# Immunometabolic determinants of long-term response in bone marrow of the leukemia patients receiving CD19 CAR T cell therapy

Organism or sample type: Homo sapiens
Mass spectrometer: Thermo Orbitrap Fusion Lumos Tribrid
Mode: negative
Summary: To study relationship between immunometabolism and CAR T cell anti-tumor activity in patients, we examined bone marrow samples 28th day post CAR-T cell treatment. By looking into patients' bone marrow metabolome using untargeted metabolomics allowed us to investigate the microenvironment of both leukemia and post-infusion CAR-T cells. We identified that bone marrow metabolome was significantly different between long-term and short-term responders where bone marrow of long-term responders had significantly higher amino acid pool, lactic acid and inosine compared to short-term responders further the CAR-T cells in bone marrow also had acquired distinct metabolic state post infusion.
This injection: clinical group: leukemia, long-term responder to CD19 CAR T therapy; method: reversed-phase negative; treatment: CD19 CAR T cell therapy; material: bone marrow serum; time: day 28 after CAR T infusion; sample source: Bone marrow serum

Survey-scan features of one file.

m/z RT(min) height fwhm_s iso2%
390.0159 5.77 2.1e5 2 -
178.2953 5.77 2.0e5 3 -
475.1469 5.77 1.9e5 2 -
505.0766 5.77 1.9e5 2 -
565.0877 5.77 1.9e5 2 -
311.0154 5.77 1.8e5 3 -
614.1718 5.77 1.7e5 2 -
510.6388 5.77 1.7e5 2 -
996.2630 5.77 1.6e5 3 -
152.1168 5.78 6.8e5 4 -
349.0126 5.78 6.2e5 3 21
425.0087 5.78 4.0e5 5 -
339.0574 5.78 3.2e5 4 -
885.3235 5.78 2.1e5 2 -
176.0387 5.80 3.4e5 4 -
471.1619 5.82 8.4e5 2 -
482.1525 5.82 1.6e5 2 -
315.8641 5.82 2.7e5 40 -
343.0672 5.82 2.3e5 3 -
248.9189 5.83 6.1e5 36 -
279.0986 5.85 1.1e6 2 -
261.0881 5.85 7.0e5 2 -
301.0808 5.85 3.3e5 3 -
331.0609 5.85 3.3e5 2 -
161.0820 5.85 2.2e5 3 -
341.0261 5.85 1.6e5 2 -
278.8741 5.86 2.3e5 34 -
194.0572 5.87 2.4e5 3 -
249.0381 5.88 4.2e5 3 -
135.0452 5.88 3.4e5 3 -
288.9835 5.88 2.8e5 3 -
163.0402 5.88 2.3e5 3 -
254.0647 5.90 1.8e5 3 -
294.0101 5.90 1.7e5 3 -
109.0295 5.90 4.0e5 5 -
259.1300 5.92 4.4e5 2 -
357.0830 5.92 4.1e5 2 -
336.1204 5.93 2.3e5 2 -
157.0507 5.95 4.9e5 3 -
578.1601 5.95 3.5e5 3 -
465.1631 5.95 2.5e5 3 -
299.1251 5.95 1.8e5 2 -
121.0295 5.96 4.4e5 3 -
411.1275 5.96 2.5e5 2 -
246.9919 5.97 5.9e5 3 -
160.8422 5.98 1.2e6 3 -
162.8392 5.98 1.2e6 3 -
180.9735 5.98 1.0e6 4 -
219.8455 5.98 8.6e5 3 -
178.9779 5.98 8.2e5 4 -
256.9552 5.98 7.9e5 3 -
225.8974 5.98 6.9e5 5 -
239.9031 5.98 6.4e5 93 -
215.8685 5.98 5.6e5 4 -
221.8425 5.98 5.3e5 3 -
188.9077 5.98 4.7e5 37 -
229.8744 5.98 4.1e5 4 -
230.9560 5.98 3.7e5 3 -
265.8509 5.98 3.5e5 3 -
164.8362 5.98 3.4e5 3 -
217.8656 5.98 3.4e5 5 -
115.9207 5.98 3.4e5 3 -
334.9115 5.98 2.9e5 35 -
154.9743 5.98 2.8e5 3 -
132.8679 5.98 2.5e5 3 -
267.8480 5.98 2.3e5 3 -
135.9021 5.98 2.3e5 4 -
170.8334 5.98 2.3e5 13 -
126.8811 5.98 2.2e5 4 -
227.8945 5.98 2.1e5 4 -
170.8710 5.98 2.0e5 3 -
328.8946 5.98 2.0e5 36 -
285.9085 5.98 1.9e5 93 -
275.8797 5.98 1.9e5 3 -
127.8703 5.98 1.9e5 4 -
197.8081 5.99 7.4e5 5 -
205.8398 5.99 7.3e5 4 -
207.8368 5.99 6.8e5 4 -
195.8111 5.99 6.1e5 5 -
259.8161 5.99 4.6e5 3 -
202.9133 5.99 3.9e5 36 -
199.8050 5.99 3.7e5 5 -
125.8732 5.99 3.2e5 5 -
209.8338 5.99 2.4e5 4 -
157.8631 5.99 2.4e5 4 -
159.8602 5.99 1.6e5 5 -
222.0773 5.99 3.7e5 2 -
143.0714 6.00 2.7e5 4 -
187.0613 6.00 2.2e5 3 -
281.1118 6.02 3.8e5 2 -
128.0353 6.02 2.2e5 3 -
166.1325 6.04 1.2e6 3 -
277.0863 6.04 9.2e5 3 -
298.1411 6.04 9.1e5 3 -
369.0828 6.04 3.3e5 3 -
124.1219 6.04 1.7e5 3 -
903.4701 6.05 6.4e5 2 -
319.1037 6.05 2.2e5 2 -
415.1252 6.05 1.7e5 2 -
190.0544 6.07 5.1e5 2 -
